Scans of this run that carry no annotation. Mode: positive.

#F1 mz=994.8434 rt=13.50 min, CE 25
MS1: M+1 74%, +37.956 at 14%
m/z: 102.1280, RelativeIntensity: 100

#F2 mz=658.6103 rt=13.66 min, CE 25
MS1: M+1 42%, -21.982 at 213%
m/z: 313.2725, RelativeIntensity: 1 | m/z: 658.6095, RelativeIntensity: 100

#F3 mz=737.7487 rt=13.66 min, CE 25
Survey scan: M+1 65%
m/z: 88.1125, RelativeIntensity: 7 | m/z: 102.1280, RelativeIntensity: 100

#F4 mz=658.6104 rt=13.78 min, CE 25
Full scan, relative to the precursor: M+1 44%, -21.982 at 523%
m/z: 313.2725, RelativeIntensity: 1 | m/z: 658.6095, RelativeIntensity: 100

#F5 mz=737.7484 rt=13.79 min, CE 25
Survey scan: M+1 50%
m/z: 102.1279, RelativeIntensity: 100 | m/z: 264.2676, RelativeIntensity: 5

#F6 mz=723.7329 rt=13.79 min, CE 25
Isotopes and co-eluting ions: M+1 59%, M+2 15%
m/z: 88.1124, RelativeIntensity: 100 | m/z: 264.2680, RelativeIntensity: 6

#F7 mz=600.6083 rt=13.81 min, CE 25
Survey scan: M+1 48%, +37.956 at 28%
m/z: 250.2523, RelativeIntensity: 5 | m/z: 264.2677, RelativeIntensity: 100 | m/z: 600.6060, RelativeIntensity: 8

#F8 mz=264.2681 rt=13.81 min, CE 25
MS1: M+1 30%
m/z: 82.0655, RelativeIntensity: 2 | m/z: 264.2678, RelativeIntensity: 100

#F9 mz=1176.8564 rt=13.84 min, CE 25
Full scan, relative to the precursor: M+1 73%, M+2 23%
m/z: 86.0968, RelativeIntensity: 6 | m/z: 184.0729, RelativeIntensity: 100 | m/z: 1176.8566, RelativeIntensity: 6

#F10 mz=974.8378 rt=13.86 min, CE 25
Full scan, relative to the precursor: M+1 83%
m/z: 88.1124, RelativeIntensity: 100 | m/z: 102.1280, RelativeIntensity: 5

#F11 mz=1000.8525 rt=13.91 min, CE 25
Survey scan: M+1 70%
m/z: 88.1124, RelativeIntensity: 100 | m/z: 102.1279, RelativeIntensity: 8

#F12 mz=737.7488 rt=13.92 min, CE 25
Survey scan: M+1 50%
m/z: 102.1279, RelativeIntensity: 100 | m/z: 264.2682, RelativeIntensity: 5

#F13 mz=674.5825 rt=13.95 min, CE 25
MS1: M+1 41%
m/z: 88.1124, RelativeIntensity: 3 | m/z: 264.2677, RelativeIntensity: 1 | m/z: 307.3203, RelativeIntensity: 1 | m/z: 431.6859, RelativeIntensity: 1 | m/z: 674.5753, RelativeIntensity: 100

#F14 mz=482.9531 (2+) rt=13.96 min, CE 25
m/z: 140.1431, RelativeIntensity: 45 | m/z: 482.9529, RelativeIntensity: 37 | m/z: 825.7627, RelativeIntensity: 100 | m/z: 826.7656, RelativeIntensity: 37

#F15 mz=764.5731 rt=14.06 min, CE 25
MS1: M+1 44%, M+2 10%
m/z: 95.0858, RelativeIntensity: 4 | m/z: 102.1280, RelativeIntensity: 100 | m/z: 623.5029, RelativeIntensity: 55

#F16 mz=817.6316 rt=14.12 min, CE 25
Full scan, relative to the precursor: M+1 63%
m/z: 86.0969, RelativeIntensity: 2 | m/z: 184.0731, RelativeIntensity: 49 | m/z: 185.0766, RelativeIntensity: 9 | m/z: 186.0773, RelativeIntensity: 3 | m/z: 517.4246, RelativeIntensity: 2 | m/z: 537.3901, RelativeIntensity: 5
m/z: 539.4078, RelativeIntensity: 5 | m/z: 619.4700, RelativeIntensity: 4 | m/z: 817.6286, RelativeIntensity: 100

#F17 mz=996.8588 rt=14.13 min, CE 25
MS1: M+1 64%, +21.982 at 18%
m/z: 102.1279, RelativeIntensity: 100

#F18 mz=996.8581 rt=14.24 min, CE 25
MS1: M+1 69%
m/z: 102.1279, RelativeIntensity: 100

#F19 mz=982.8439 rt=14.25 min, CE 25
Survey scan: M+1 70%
m/z: 88.1124, RelativeIntensity: 100

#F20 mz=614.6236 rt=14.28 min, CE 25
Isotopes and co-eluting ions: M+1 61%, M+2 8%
m/z: 264.2675, RelativeIntensity: 100 | m/z: 614.6218, RelativeIntensity: 7

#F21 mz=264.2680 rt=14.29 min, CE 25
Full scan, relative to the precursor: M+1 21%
m/z: 82.0655, RelativeIntensity: 2 | m/z: 264.2679, RelativeIntensity: 100

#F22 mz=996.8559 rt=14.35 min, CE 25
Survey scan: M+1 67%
m/z: 102.1280, RelativeIntensity: 100

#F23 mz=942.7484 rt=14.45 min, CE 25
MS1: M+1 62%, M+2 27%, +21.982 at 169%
m/z: 81.0704, RelativeIntensity: 100 | m/z: 88.1123, RelativeIntensity: 51 | m/z: 93.0702, RelativeIntensity: 66 | m/z: 95.0858, RelativeIntensity: 93 | m/z: 109.1010, RelativeIntensity: 67 | m/z: 121.1012, RelativeIntensity: 57
m/z: 135.1170, RelativeIntensity: 54 | m/z: 337.2735, RelativeIntensity: 48 | m/z: 367.2241, RelativeIntensity: 67 | m/z: 597.4836, RelativeIntensity: 58 | m/z: 614.4846, RelativeIntensity: 54 | m/z: 646.4872, RelativeIntensity: 54
m/z: 662.4826, RelativeIntensity: 88 | m/z: 686.4791, RelativeIntensity: 76

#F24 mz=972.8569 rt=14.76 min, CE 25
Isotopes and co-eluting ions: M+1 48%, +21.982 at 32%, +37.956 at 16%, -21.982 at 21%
m/z: 88.1124, RelativeIntensity: 4 | m/z: 102.1279, RelativeIntensity: 100

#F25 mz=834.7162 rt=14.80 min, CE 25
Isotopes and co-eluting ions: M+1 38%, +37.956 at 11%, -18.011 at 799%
m/z: 86.0968, RelativeIntensity: 4 | m/z: 184.0730, RelativeIntensity: 100 | m/z: 313.2729, RelativeIntensity: 9 | m/z: 339.2882, RelativeIntensity: 5 | m/z: 577.5175, RelativeIntensity: 38

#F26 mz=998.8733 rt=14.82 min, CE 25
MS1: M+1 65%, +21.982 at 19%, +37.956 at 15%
m/z: 88.1124, RelativeIntensity: 5 | m/z: 102.1279, RelativeIntensity: 100

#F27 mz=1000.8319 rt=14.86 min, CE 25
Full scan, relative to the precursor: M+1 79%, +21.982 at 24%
m/z: 102.1279, RelativeIntensity: 100 | m/z: 103.1312, RelativeIntensity: 7

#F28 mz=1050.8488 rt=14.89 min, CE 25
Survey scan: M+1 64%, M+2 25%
m/z: 102.1279, RelativeIntensity: 100

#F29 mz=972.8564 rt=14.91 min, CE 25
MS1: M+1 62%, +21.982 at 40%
m/z: 102.1279, RelativeIntensity: 100 | m/z: 644.4723, RelativeIntensity: 6 | m/z: 670.4881, RelativeIntensity: 7 | m/z: 692.4708, RelativeIntensity: 4

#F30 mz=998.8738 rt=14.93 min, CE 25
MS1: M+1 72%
m/z: 102.1279, RelativeIntensity: 100

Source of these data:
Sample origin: Mus musculus
Instrument: Thermo Q Exactive Plus Orbitrap
Genotype: wild type
Method: positive mode, reversed phase C18
Treatment: 24 h fasting, no NAC
Material: liver
Sample: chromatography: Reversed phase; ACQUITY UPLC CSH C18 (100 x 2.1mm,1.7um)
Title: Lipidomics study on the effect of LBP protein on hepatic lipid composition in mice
